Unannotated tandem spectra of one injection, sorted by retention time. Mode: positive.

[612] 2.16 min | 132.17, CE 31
strong (>30%): 86.23

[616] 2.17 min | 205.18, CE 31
strong (>30%): 188.09

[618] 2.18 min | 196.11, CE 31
strong (>30%): 137.08 154.04
medium (5-30%): 179.15

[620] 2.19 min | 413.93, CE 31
strong (>30%): 188.16 205.10 210.13
medium (5-30%): 191.13 192.13 193.23 209.29
weak (<5%): 146.04

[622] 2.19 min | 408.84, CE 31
strong (>30%): 205.12
medium (5-30%): 188.12

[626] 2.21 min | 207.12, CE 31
strong (>30%): 189.07
medium (5-30%): 190.15

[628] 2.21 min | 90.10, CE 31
strong (>30%): 62.15 72.06
medium (5-30%): 61.45
weak (<5%): 73.19 90.25

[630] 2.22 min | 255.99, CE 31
strong (>30%): 239.13

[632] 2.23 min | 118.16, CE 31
strong (>30%): 72.11

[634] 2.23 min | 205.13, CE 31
strong (>30%): 188.07

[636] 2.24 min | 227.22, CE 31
strong (>30%): 209.14
medium (5-30%): 100.16
weak (<5%): 117.18

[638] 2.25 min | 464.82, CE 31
strong (>30%): 444.21 452.85
medium (5-30%): 189.04 395.48
weak (<5%): 161.18 286.23 304.19 317.28 391.53 400.36 401.83 409.18 428.22 438.08 446.36 447.16 456.78

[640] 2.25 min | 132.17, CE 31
strong (>30%): 86.13

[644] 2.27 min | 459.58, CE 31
strong (>30%): 156.18 368.04 443.32 446.06 450.60
medium (5-30%): 377.17 395.54 412.27 427.44 438.46
weak (<5%): 157.18 226.14 358.37 406.79 413.31 426.82 449.98 459.81

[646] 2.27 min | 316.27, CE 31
strong (>30%): 102.10
medium (5-30%): 123.12 184.14 298.17
weak (<5%): 103.09 115.17 128.21 133.14 227.26 254.92 299.19

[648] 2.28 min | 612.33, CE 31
strong (>30%): 574.74 600.39
medium (5-30%): 377.22 451.34 490.22 508.27 526.77 551.57 554.65 556.69 557.62 560.32 560.97 566.41 569.36 591.67 594.37 601.32

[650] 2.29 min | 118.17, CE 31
strong (>30%): 72.10

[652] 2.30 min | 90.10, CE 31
strong (>30%): 62.00 72.03
medium (5-30%): 61.37
weak (<5%): 60.58

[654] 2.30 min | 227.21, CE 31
strong (>30%): 209.19
medium (5-30%): 100.14
weak (<5%): 210.27

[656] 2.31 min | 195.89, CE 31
strong (>30%): 163.98
weak (<5%): 151.05 153.10 154.06 177.09 178.07

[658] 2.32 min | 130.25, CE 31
strong (>30%): 74.12 130.15
medium (5-30%): 57.13 75.19
weak (<5%): 84.14

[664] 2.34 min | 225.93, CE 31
strong (>30%): 209.10
medium (5-30%): 100.23 105.02 147.11 165.24 166.13 169.27 179.11 181.04 182.08 183.15 192.99 194.10 197.18 207.06 208.10 210.10 217.57

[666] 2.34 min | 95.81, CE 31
strong (>30%): 67.16 68.27
medium (5-30%): 63.07
weak (<5%): 64.22

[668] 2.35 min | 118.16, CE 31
strong (>30%): 72.10

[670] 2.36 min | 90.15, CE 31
strong (>30%): 61.98 72.11
medium (5-30%): 60.87
weak (<5%): 73.11 90.18

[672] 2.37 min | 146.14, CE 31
strong (>30%): 85.12 127.05
medium (5-30%): 86.20 99.17 103.08 128.09 129.13
weak (<5%): 100.11 118.19 146.16

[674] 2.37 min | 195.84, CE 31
strong (>30%): 164.00
weak (<5%): 151.12 154.21 177.00 178.02 179.09

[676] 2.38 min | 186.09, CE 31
strong (>30%): 110.04 167.08 168.24 169.06
medium (5-30%): 111.17 123.12 125.14 126.24 139.15 140.14 141.09 149.12 151.12 153.04 154.00 157.06 158.16 169.97

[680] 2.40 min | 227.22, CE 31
strong (>30%): 209.17
medium (5-30%): 100.17
weak (<5%): 117.13 210.21

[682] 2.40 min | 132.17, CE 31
strong (>30%): 86.14

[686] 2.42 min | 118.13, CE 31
strong (>30%): 72.16

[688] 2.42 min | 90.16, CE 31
strong (>30%): 62.13 72.02
medium (5-30%): 61.34
weak (<5%): 59.09 60.39

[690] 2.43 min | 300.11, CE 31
strong (>30%): 283.14

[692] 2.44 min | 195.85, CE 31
strong (>30%): 163.97
medium (5-30%): 153.10 177.03 178.08
weak (<5%): 89.16 133.19 151.04 152.10 154.18

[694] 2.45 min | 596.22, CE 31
strong (>30%): 460.47 487.93 501.76 502.43
medium (5-30%): 403.92 452.35 461.19 488.83 492.97 525.96
weak (<5%): 341.32 394.89 438.30 443.47 479.09 494.16 583.12 583.97

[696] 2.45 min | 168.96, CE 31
strong (>30%): 136.95 141.11 151.09
medium (5-30%): 107.19 109.04 123.18 140.12 150.25 152.17
weak (<5%): 95.17 122.26 125.10 126.12 127.14 136.12

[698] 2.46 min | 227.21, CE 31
strong (>30%): 209.21
weak (<5%): 100.12 210.19

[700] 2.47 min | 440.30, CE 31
strong (>30%): 152.10 223.13
medium (5-30%): 134.98 224.19
weak (<5%): 153.06 194.14 267.17 393.91 422.25

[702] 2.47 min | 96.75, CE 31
strong (>30%): 55.14 69.21 79.16
medium (5-30%): 68.36
weak (<5%): 97.15

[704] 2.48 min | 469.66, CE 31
strong (>30%): 448.85 457.52
medium (5-30%): 189.05 402.26 446.34
weak (<5%): 161.09 286.11 304.18 317.18 398.63 407.48 409.00 416.37 442.92 449.85 451.61

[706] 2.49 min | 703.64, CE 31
strong (>30%): 551.86 552.66 609.58 629.04 637.86 647.14 685.69 694.61
medium (5-30%): 317.20 446.36 542.87 557.35 572.27 575.38 638.67 681.55 686.58 688.35

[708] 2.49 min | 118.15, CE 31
strong (>30%): 72.10

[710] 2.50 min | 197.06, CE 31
strong (>30%): 179.07
medium (5-30%): 151.14 163.99 169.19 178.23
weak (<5%): 124.11 165.05

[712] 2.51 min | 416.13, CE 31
strong (>30%): 399.02
weak (<5%): 343.09

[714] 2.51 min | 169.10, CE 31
strong (>30%): 151.08

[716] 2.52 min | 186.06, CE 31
strong (>30%): 110.09 167.08 169.04
medium (5-30%): 111.07 123.11 126.15 139.09 140.19 157.13 158.18 168.09 170.04
weak (<5%): 112.22 141.23 143.06 149.21 151.12 152.98

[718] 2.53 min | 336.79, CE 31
strong (>30%): 295.16 319.15
medium (5-30%): 212.08 266.13 277.13 278.15 290.27 291.14 292.18 293.13 294.18 304.19 305.10 308.13 309.14 310.26 318.15 320.13

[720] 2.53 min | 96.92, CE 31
strong (>30%): 69.29
medium (5-30%): 55.23

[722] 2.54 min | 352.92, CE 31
strong (>30%): 213.91 216.03 294.16 311.11
medium (5-30%): 123.13 162.12 202.12 204.02 215.01 233.81 295.19 309.10 310.49 312.21 333.18 334.22 335.16 336.20

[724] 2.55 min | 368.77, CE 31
strong (>30%): 185.14 281.01 338.43 339.22 341.14
medium (5-30%): 295.15 296.07 298.54 322.66 324.15 337.73 340.13 350.24 352.21 353.32 360.20 361.32 368.38

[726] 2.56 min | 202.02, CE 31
strong (>30%): 159.02 184.06 185.17
medium (5-30%): 102.16 111.10 127.10 129.08 142.10 143.18 155.20 156.13 157.11 160.12 173.06 183.08
weak (<5%): 145.11 170.09 174.12

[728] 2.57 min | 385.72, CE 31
strong (>30%): 255.12 256.01 257.02 294.92 341.16 342.30 367.12 368.09 369.11
medium (5-30%): 231.18 249.17 281.05 313.17 324.56 339.17 340.08 353.21 376.00

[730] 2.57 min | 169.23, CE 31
strong (>30%): 151.10
medium (5-30%): 150.21
weak (<5%): 152.14

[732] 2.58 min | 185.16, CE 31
strong (>30%): 110.09 167.09
medium (5-30%): 109.16
weak (<5%): 111.12 157.04

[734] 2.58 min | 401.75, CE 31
strong (>30%): 356.63 358.08 360.25 373.05 383.35 384.19 385.15
medium (5-30%): 194.09 326.12 330.20 354.62 355.60 357.25 359.12 370.14 371.11 380.69 393.03

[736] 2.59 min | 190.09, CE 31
strong (>30%): 171.99
medium (5-30%): 144.07 173.01 190.07

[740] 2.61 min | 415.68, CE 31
strong (>30%): 356.09
medium (5-30%): 329.21 338.15 355.12 396.94 398.06 399.16
weak (<5%): 339.21 340.16 385.09 388.47

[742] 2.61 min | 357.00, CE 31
strong (>30%): 340.11

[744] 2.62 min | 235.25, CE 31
strong (>30%): 86.13
weak (<5%): 87.19

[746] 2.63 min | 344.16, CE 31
strong (>30%): 327.16

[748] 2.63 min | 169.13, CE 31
strong (>30%): 151.23
medium (5-30%): 150.20

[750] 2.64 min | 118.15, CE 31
strong (>30%): 72.14

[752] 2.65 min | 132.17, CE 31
strong (>30%): 86.15

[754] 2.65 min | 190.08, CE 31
strong (>30%): 172.00
medium (5-30%): 144.10 173.02 190.02

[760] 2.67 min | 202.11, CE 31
strong (>30%): 156.05
medium (5-30%): 155.12 157.11 184.95
weak (<5%): 154.10 183.99

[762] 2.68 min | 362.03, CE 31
strong (>30%): 344.09

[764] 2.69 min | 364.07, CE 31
strong (>30%): 345.14 346.10

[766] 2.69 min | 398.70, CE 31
strong (>30%): 156.13 245.97 263.80 288.31 308.46 323.36 333.13 352.32 353.24 370.23 371.12 379.93 382.19
medium (5-30%): 153.14 199.77 260.21 371.99 395.79

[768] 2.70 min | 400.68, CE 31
strong (>30%): 200.04 202.10
medium (5-30%): 154.15 156.08 201.17 383.23
weak (<5%): 382.10

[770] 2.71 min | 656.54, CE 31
strong (>30%): 644.80
medium (5-30%): 595.52 623.38 636.92 643.44 647.47
weak (<5%): 245.03 416.24 528.17 546.19 563.19 586.68 591.07 627.69 630.40 638.61 642.77 646.06

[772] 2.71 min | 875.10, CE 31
strong (>30%): 664.67 793.44 817.39 823.34 836.43 862.78
medium (5-30%): 663.85 674.29 691.21 720.62 755.57 788.87 789.78 824.14 829.24 830.31 853.68 863.57

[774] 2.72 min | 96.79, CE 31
strong (>30%): 69.10 79.13
medium (5-30%): 55.12
weak (<5%): 66.61

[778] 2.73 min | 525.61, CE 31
strong (>30%): 483.87 511.56
medium (5-30%): 181.14 217.06 244.98 427.33 476.67 484.75 500.30 502.45 514.79 515.85 518.14
weak (<5%): 319.19 359.23 416.23 498.53 506.47

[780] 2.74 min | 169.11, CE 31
strong (>30%): 150.19 151.10
medium (5-30%): 152.10
weak (<5%): 141.23

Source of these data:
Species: Rattus norvegicus
Mass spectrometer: Thermo Q Exactive Orbitrap
Study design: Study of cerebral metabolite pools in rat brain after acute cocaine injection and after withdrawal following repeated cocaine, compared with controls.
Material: brain tissue
Method: positive mode, reversed phase C18-PFP
Sample: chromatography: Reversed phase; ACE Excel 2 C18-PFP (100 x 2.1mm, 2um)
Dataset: Cocaine administration and withdrawal
